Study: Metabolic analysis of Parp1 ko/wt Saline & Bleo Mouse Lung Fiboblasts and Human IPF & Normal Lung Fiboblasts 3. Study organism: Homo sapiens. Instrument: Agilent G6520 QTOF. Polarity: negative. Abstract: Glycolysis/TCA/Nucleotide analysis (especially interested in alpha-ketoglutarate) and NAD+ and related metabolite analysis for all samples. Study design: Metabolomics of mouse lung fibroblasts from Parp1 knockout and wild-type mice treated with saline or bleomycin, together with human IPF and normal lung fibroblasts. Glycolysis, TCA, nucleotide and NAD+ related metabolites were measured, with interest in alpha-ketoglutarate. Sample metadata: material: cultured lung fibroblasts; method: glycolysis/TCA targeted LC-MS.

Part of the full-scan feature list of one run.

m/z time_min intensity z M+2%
233.924 23.49 1.7e3 - -
156.944 23.50 1.2e3 - -
984.004 23.54 1.3e3 - -
194.905 23.55 1.4e3 - -
336.897 23.59 4.3e3 - -
314.901 23.69 1.5e3 - -
128.034 23.69 1.3e3 - -
257.924 23.78 1.9e3 - -
396.863 23.78 1.8e3 - -
258.920 23.80 6.9e3 - -
314.907 23.80 1.6e3 - -
337.897 23.85 1.2e3 - -
157.122 23.87 1.3e3 - -
330.917 23.90 3.1e3 - -
601.945 23.92 1.7e3 1 -
440.871 23.92 1.3e3 - -
261.060 23.98 1.2e3 - -
259.919 24.02 1.3e3 - -
233.924 24.08 1.4e3 - -
232.924 24.12 7.8e3 - -
312.907 24.13 3.6e3 - -
276.932 24.18 1.2e3 - -
194.907 24.28 1.5e3 - -
765.097 24.30 1.4e3 2 -
199.000 24.33 2.2e3 - -
335.901 24.33 1.2e3 - -
209.934 24.51 1.3e3 - -
744.080 24.60 1.5e3 2 -
329.919 24.61 1.2e3 - -
233.924 24.70 1.5e3 - -
354.954 24.78 2.1e3 - -
314.905 24.81 1.7e3 - -
234.919 24.83 1.6e3 - -
288.909 24.85 1.9e3 - -
257.924 24.90 1.8e3 - -
780.028 24.91 1.5e3 - -
1176.233 24.91 1.3e3 - -
1062.017 24.93 3.0e3 - -
984.004 24.93 1.3e3 - -
324.945 24.93 1.3e3 - -
283.263 24.95 2.2e3 1 -
605.996 24.98 1.5e3 - -
234.922 25.04 1.3e3 - -
156.944 25.09 1.6e3 - -
247.040 25.14 2.1e3 - -
983.999 25.23 1.3e3 - -
691.974 25.26 1.5e3 - -
857.971 25.26 1.3e3 - -
980.016 25.28 1.0e6 1 4
1030.011 25.28 6.1e3 1 7
1033.986 25.28 2.8e3 - -
908.051 25.28 2.1e3 - -
827.986 25.28 1.5e3 - -
968.000 25.28 1.4e3 - -
1005.970 25.28 1.2e3 - -
174.955 25.33 2.7e3 - -
332.914 25.33 1.5e3 - -
233.925 25.34 1.3e3 - -
155.946 25.36 1.7e3 - -
337.898 25.36 1.2e3 - -
881.024 25.46 2.2e3 - -
1031.014 25.46 1.5e3 - -
288.912 25.48 1.8e3 - -
199.000 25.54 2.6e3 - -
283.266 25.56 2.1e3 - -
288.908 25.57 1.9e3 - -
234.921 25.59 1.6e3 - -
194.906 25.72 1.2e3 - -
288.910 25.97 1.9e3 - -
1062.017 26.01 2.7e3 - -
259.920 26.09 1.3e3 - -
780.026 26.20 1.3e3 - -
96.969 26.30 1.7e3 - -
257.926 26.45 1.5e3 - -
260.918 26.47 1.2e3 - -
314.906 26.49 1.6e3 - -
199.000 26.55 2.8e3 - -
173.957 26.67 3.4e3 - -
155.946 26.67 1.5e3 - -
174.955 26.72 2.8e3 - -
292.890 26.77 1.5e3 - -
136.936 26.82 3.5e3 - -
172.957 26.83 2.5e4 - -
154.946 26.87 1.3e4 - -
233.923 26.88 1.5e3 - -
210.931 26.98 4.5e3 - -
199.002 26.98 1.8e3 - -
343.071 27.00 1.4e3 - -
156.944 27.00 1.2e3 - -
176.044 27.10 1.3e3 - -
261.053 27.13 1.6e3 - -
285.099 27.17 1.3e3 - -
235.180 27.22 2.3e3 - -
487.284 27.25 1.7e3 - -
281.248 27.25 1.3e3 - -
293.178 27.28 2.8e3 1 -
984.006 27.28 1.2e3 - -
255.232 27.32 2.9e4 1 -
311.167 27.33 2.9e3 - -
173.956 27.35 1.9e3 - -
234.920 27.38 1.4e3 - -
286.911 27.41 4.5e3 - -
249.037 27.41 1.9e3 - -
209.933 27.41 1.4e3 - -
983.996 27.41 1.3e3 - -
157.122 27.46 1.8e3 - -
234.923 27.51 1.3e3 - -
217.003 27.53 3.2e3 - -
233.922 27.56 1.2e3 - -
330.918 27.58 1.7e3 - -
984.004 27.58 1.4e3 - -
288.908 27.65 2.5e3 - -
227.200 27.68 1.3e3 - -
173.958 27.71 1.4e3 - -
312.907 27.86 1.7e3 - -
1176.233 27.90 1.3e3 1 -
249.032 28.04 2.5e3 - -
193.054 28.13 1.3e3 - -
194.906 28.16 1.6e3 - -
234.922 28.18 1.3e3 - -
233.924 28.23 1.5e3 - -
217.001 28.26 3.0e3 - -
983.999 28.26 1.6e3 - -
330.921 28.26 1.3e3 - -
194.905 28.49 1.7e3 - -
330.918 28.61 1.3e3 - -
285.099 28.62 1.9e3 - -
217.002 28.66 3.1e3 - -
208.071 28.67 1.3e3 - -
173.957 28.69 1.2e3 - -
193.052 28.81 1.2e3 - -
258.920 28.92 2.4e3 - -
143.107 29.17 1.4e3 - -
261.057 29.19 2.4e3 1 -
311.164 29.30 1.2e3 - -
227.200 29.34 1.5e3 - -
193.053 29.40 1.4e3 - -
249.032 29.52 3.2e3 - -
194.905 29.73 1.7e3 - -
193.053 29.75 1.3e3 - -
194.907 29.93 1.7e3 - -
227.201 29.95 1.3e3 - -
248.045 30.05 1.4e3 - -
241.216 30.22 1.5e3 - -
261.055 30.36 2.0e3 - -
605.997 30.45 1.5e3 - -
288.908 30.61 1.5e3 - -
194.906 30.63 2.0e3 - -
249.031 30.66 3.4e3 - -
171.137 30.81 1.5e3 - -
755.983 30.81 1.4e3 - -
312.907 30.94 1.5e3 - -
706.993 30.98 1.6e3 - -
115.076 31.21 1.4e3 - -
288.908 31.28 1.2e3 - -
134.894 31.36 1.7e3 - -
193.053 31.39 1.6e3 - -
235.180 31.39 1.3e3 - -
728.994 31.44 1.3e3 - -
435.082 31.47 1.2e3 - -
249.031 31.51 3.9e3 - -
193.053 31.51 1.7e3 - -
208.071 31.61 1.4e3 - -
1008.004 31.61 1.3e3 - -
258.921 31.76 1.9e3 - -
134.893 31.76 1.7e3 - -
284.267 31.76 1.4e3 - -
176.044 31.87 1.8e3 - -
241.215 31.87 1.2e3 - -
171.137 32.10 1.7e3 - -
258.919 32.10 1.6e3 - -
208.070 32.27 1.3e3 - -
193.053 32.34 1.8e3 - -
258.917 32.50 1.9e3 - -
261.057 32.77 2.7e3 - -
983.997 32.78 2.0e3 - -
258.920 32.80 1.7e3 - -
330.920 33.00 1.3e3 - -
807.989 33.13 1.5e3 - -
284.266 33.17 1.5e3 - -
286.911 33.20 2.0e3 - -
176.043 33.20 1.3e3 - -
285.097 33.22 1.9e3 - -
134.894 33.22 1.6e3 - -
121.030 33.36 1.3e3 - -
176.045 33.43 1.6e3 - -
194.906 33.58 1.5e3 - -
193.056 33.60 1.4e3 - -
249.035 33.61 3.4e3 - -
171.137 33.66 1.5e3 - -
261.055 33.73 2.7e3 - -
258.920 33.73 1.8e3 - -
284.266 33.80 1.2e3 - -
249.032 33.83 3.7e3 - -
134.894 34.03 2.0e3 - -
171.138 34.06 1.2e3 - -
116.971 34.08 1.2e3 - -
194.904 34.28 1.4e3 - -
286.908 34.49 1.6e3 - -
